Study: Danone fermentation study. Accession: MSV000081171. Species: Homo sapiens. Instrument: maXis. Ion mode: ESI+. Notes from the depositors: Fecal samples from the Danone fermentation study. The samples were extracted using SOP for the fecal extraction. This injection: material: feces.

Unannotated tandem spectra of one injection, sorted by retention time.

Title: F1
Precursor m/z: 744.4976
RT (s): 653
# mass/charge	relative abundance
744.4974	999
742.8528	294
742.5731	144
742.5289	212
742.4742	171
741.5771	183
740.5922	223
726.5146	89
726.1613	539
725.8232	479
725.5047	655
725.1589	109
701.4864	102
676.5828	123
310.2794	116
309.2802	673
175.1362	109
87.0407	96
//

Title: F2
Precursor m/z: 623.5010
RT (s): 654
# mass/charge	relative abundance
623.5009	999
621.5385	173
621.4859	98
621.4444	50
621.3790	116
621.3024	49
620.9715	50
620.5250	158
620.4298	94
620.3685	181
343.2175	56
340.3625	45
311.1903	60
285.1815	67
284.1690	48
283.1658	524
211.0930	69
157.1221	64
//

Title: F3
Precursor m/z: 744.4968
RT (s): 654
# mass/charge	relative abundance
744.4993	999
742.8459	354
742.5148	279
741.5650	123
726.5019	118
726.1618	193
725.8218	346
725.4965	404
724.8225	57
676.5795	59
310.2806	135
309.2774	452
261.1712	59
258.1638	67
157.1203	63
101.0692	61
87.0433	198
81.0328	66
//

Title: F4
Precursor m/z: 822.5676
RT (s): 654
# mass/charge	relative abundance
822.5696	999
821.0650	60
820.9137	216
820.6684	88
820.6312	91
820.5741	224
820.2344	109
819.9021	80
819.6482	233
819.5978	64
819.5320	60
818.6304	72
725.5021	69
565.4197	73
563.3991	80
389.2387	59
175.1383	70
99.0798	82
//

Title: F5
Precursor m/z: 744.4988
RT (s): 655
# mass/charge	relative abundance
744.4965	999
742.8418	223
742.5078	280
741.5623	139
740.5731	58
726.5013	64
726.1700	203
725.8289	299
725.4987	291
677.4195	48
676.5881	80
401.2274	61
309.2803	173
295.8558	56
258.1630	102
203.1302	50
117.0897	84
87.0452	152
//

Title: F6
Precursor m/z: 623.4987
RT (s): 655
# mass/charge	relative abundance
623.5024	999
621.5308	450
621.4875	157
621.4222	282
621.3853	248
620.5370	392
620.3759	623
595.4094	91
415.9391	101
371.2373	88
343.2248	104
288.0763	93
283.1660	706
274.9340	85
251.1946	85
244.1627	99
225.0473	85
211.0943	290
//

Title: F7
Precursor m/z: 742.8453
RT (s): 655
# mass/charge	relative abundance
742.8494	941
741.1754	279
740.5903	792
739.5898	999
729.4864	255
729.1329	245
725.8497	259
725.5284	259
725.4880	255
677.6060	264
467.3002	230
457.2851	250
429.2878	235
417.2584	322
387.2468	235
309.2797	792
200.1270	269
87.0443	941
//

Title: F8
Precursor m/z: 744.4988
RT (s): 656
# mass/charge	relative abundance
744.4950	999
742.8424	288
742.5134	181
742.4258	65
741.9102	68
741.5970	82
740.5994	66
726.5376	82
726.4975	76
726.1669	133
725.8348	600
725.5007	411
676.5806	66
401.2424	83
310.2817	78
309.2787	232
117.0928	79
87.0428	103
//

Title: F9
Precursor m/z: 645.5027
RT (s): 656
# mass/charge	relative abundance
645.5033	745
643.5839	46
643.4695	633
643.3632	63
642.5527	74
642.4734	50
641.9280	96
624.6130	38
572.9894	40
337.1059	78
334.2124	120
333.2041	999
333.1399	45
331.1616	47
327.2839	46
233.0746	239
147.1158	38
95.0847	62
//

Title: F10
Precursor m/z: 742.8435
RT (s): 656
# mass/charge	relative abundance
742.8377	684
740.6057	790
740.1757	205
739.5889	430
725.8305	675
725.5016	299
455.3072	205
401.2440	237
341.2051	205
309.2793	999
258.1696	299
233.1841	213
203.1247	262
200.1225	205
157.1268	213
99.0783	266
87.0443	769
81.0287	299
//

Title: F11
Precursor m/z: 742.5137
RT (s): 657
# mass/charge	relative abundance
742.5061	999
740.8525	312
740.6075	356
740.5474	221
739.6057	614
739.5607	419
739.5074	180
739.0042	183
726.1684	205
713.9820	192
485.3279	189
402.2434	227
401.2271	479
309.2811	240
292.1604	170
258.1668	186
117.0941	249
87.0439	366
//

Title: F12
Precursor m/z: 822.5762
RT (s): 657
# mass/charge	relative abundance
822.5715	999
820.9160	141
820.6522	95
820.5689	152
819.6374	121
819.5986	65
819.5063	42
819.2650	44
818.9302	42
818.5566	43
565.4153	70
563.3705	47
505.3400	46
496.3559	42
438.2888	43
325.2162	43
101.0745	43
87.0441	42
//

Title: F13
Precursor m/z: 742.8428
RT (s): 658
# mass/charge	relative abundance
742.8480	643
741.1876	191
740.5797	226
739.6038	498
739.5032	293
726.1693	261
725.8273	450
725.5018	312
539.8531	153
417.2458	232
402.2338	242
401.2234	517
315.2063	205
309.2778	377
203.1281	162
200.1240	240
108.0913	151
87.0440	999
//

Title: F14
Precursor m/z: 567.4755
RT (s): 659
# mass/charge	relative abundance
567.4725	999
565.3634	46
564.5284	46
362.9336	54
343.1097	34
327.3336	34
311.3078	46
310.3147	70
284.2952	58
283.2845	46
281.2932	46
228.1482	42
227.1390	256
226.9568	66
226.9199	41
184.8824	42
158.9653	113
82.9444	36
//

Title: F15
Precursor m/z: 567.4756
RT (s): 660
# mass/charge	relative abundance
567.4757	999
565.5734	140
565.3731	36
564.6240	42
526.3600	47
448.2743	36
362.9289	32
361.2315	33
328.3356	42
310.3138	34
282.2792	134
237.0559	30
228.1458	35
227.1404	174
226.9521	130
225.1666	34
158.9706	44
123.0523	27
//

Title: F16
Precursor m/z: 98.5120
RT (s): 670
# mass/charge	relative abundance
97.0109	248
96.9643	29
96.0910	36
96.0514	19
96.0094	550
95.9890	15
95.0114	80
90.9512	90
88.9468	19
88.8929	18
88.0237	40
88.0045	85
87.1064	30
87.0044	999
86.0080	26
77.9995	50
//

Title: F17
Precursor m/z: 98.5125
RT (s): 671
# mass/charge	relative abundance
97.0095	168
96.0097	999
92.9463	17
90.9472	136
90.9060	29
90.0021	34
88.0049	155
87.0988	20
87.0362	29
87.0043	732
86.0052	46
80.9782	45
77.9976	71
74.9376	31
//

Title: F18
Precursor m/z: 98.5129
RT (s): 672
# mass/charge	relative abundance
97.0097	284
96.0102	906
90.9477	77
88.9444	32
88.0066	44
87.0042	999
86.0059	33
80.9734	53
77.9991	121
//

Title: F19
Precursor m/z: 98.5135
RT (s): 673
# mass/charge	relative abundance
97.0086	76
96.0097	999
95.9868	89
95.9555	40
95.0118	83
87.0046	868
86.9821	37
80.9724	25
79.9967	42
78.9962	40
//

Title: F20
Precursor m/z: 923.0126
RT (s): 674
# mass/charge	relative abundance
923.0118	999
789.9925	695
678.9700	69
677.9763	502
675.9800	56
565.9615	253
563.9703	83
545.9602	69
453.9555	175
433.9446	97
431.9496	55
341.9378	68
339.9381	67
321.9303	165
319.9349	70
247.9323	142
245.9368	69
227.9239	71
//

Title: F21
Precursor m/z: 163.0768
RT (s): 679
# mass/charge	relative abundance
163.0764	999
152.9049	57
149.9850	49
145.0210	41
139.9824	95
131.9727	77
127.9728	62
124.0857	65
120.9145	90
117.9798	204
116.9657	121
114.0251	72
106.0407	46
105.0343	741
95.0501	85
//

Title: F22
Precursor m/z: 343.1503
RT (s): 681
# mass/charge	relative abundance
338.2247	27
337.3600	27
329.8630	41
322.9113	31
322.8496	28
319.8780	32
313.2049	29
308.8760	29
300.8589	29
296.8749	36
288.8432	31
287.8714	61
279.8688	26
273.9442	39
164.0793	102
163.0745	999
162.8986	30
105.0321	190
//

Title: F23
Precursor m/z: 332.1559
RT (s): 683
# mass/charge	relative abundance
330.2202	18
328.8523	25
318.8583	18
309.8430	22
306.8646	24
305.9058	18
301.9908	18
296.3692	23
285.9070	26
278.2009	24
268.8919	133
266.8893	71
250.8828	61
203.8754	18
150.0650	179
150.0266	20
149.0596	999
105.0335	62
//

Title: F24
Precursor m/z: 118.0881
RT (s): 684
# mass/charge	relative abundance
118.0867	999
115.8988	126
86.9448	41
76.9312	109
//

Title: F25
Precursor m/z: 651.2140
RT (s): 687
# mass/charge	relative abundance
608.2022	58
604.1532	71
588.1666	67
587.3767	60
585.2291	60
579.8819	80
574.6520	58
546.6998	71
531.7397	65
513.7054	69
493.2087	67
490.1902	87
465.7422	67
338.1040	85
337.1052	999
262.8872	129
163.0827	107
149.0582	134
//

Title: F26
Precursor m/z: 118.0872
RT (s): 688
# mass/charge	relative abundance
118.0851	999
106.8985	108
100.9321	46
76.9345	57
//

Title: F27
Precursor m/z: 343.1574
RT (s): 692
# mass/charge	relative abundance
329.3549	42
319.0766	55
301.3731	57
300.8627	37
296.8718	58
282.8758	35
275.9586	52
267.8660	37
256.8877	40
236.9394	35
200.9895	35
164.0767	115
164.0593	47
163.0765	999
135.0416	47
106.0365	40
105.0339	281
77.0390	60
//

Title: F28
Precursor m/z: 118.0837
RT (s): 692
# mass/charge	relative abundance
118.0866	999
117.9751	44
117.1017	77
117.0758	69
116.9684	69
//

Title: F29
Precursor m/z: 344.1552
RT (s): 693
# mass/charge	relative abundance
342.2679	66
337.1373	44
336.8678	33
326.7715	39
312.7921	29
311.9354	44
287.8696	47
177.9120	30
165.0812	56
164.0797	219
163.0754	999
150.0714	36
149.0518	59
145.0433	44
126.1283	34
105.0331	351
95.0483	34
77.0400	33
//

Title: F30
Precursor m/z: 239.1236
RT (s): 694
# mass/charge	relative abundance
239.1238	114
233.9542	76
229.9516	116
224.9497	78
215.9774	71
215.9446	85
215.0287	130
214.9277	123
213.9572	154
212.9314	76
211.9396	166
198.9083	81
193.9346	368
188.9274	97
170.9117	74
164.0795	199
163.0760	999
105.0338	337
//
